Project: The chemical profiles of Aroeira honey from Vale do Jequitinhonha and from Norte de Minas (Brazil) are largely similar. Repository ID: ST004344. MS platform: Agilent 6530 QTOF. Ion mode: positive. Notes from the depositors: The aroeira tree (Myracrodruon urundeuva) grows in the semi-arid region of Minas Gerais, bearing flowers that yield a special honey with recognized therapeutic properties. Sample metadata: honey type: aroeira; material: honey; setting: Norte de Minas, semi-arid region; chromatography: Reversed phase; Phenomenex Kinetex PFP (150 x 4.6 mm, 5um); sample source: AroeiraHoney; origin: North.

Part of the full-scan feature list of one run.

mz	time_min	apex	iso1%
401.112	10.88	2.0e3	-
118.912	10.88	1.7e3	-
341.152	10.88	1.6e3	-
237.104	10.88	1.3e3	-
471.179	10.88	1.3e3	-
281.089	10.88	1.2e3	-
347.162	10.88	1.2e3	-
365.114	10.89	4.0e3	-
275.135	10.89	2.1e3	-
372.213	10.89	1.5e3	-
348.085	10.89	1.3e3	-
282.121	10.89	1.3e3	-
134.889	10.89	1.1e3	-
167.102	10.90	2.3e3	-
381.144	10.90	2.0e3	-
175.002	10.90	1.7e3	-
241.100	10.90	1.6e3	-
195.095	10.90	1.4e3	-
186.143	10.90	1.3e3	-
180.144	10.90	1.1e3	-
439.182	10.91	4.2e3	44
136.928	10.91	3.8e3	-
409.086	10.91	2.2e3	-
399.142	10.91	1.7e3	-
265.099	10.91	1.6e3	-
217.099	10.91	1.3e3	-
223.057	10.91	1.2e3	-
386.146	10.92	4.5e3	-
281.063	10.92	1.3e3	-
116.927	10.92	1.3e3	-
257.066	10.92	1.2e3	-
427.097	10.93	4.2e3	-
253.099	10.93	2.3e3	-
483.173	10.93	2.0e3	-
388.161	10.93	1.2e3	-
549.210	10.93	1.1e3	-
347.200	10.94	3.7e3	28
363.163	10.94	1.8e3	-
201.120	10.94	1.6e3	-
504.297	10.94	1.5e3	-
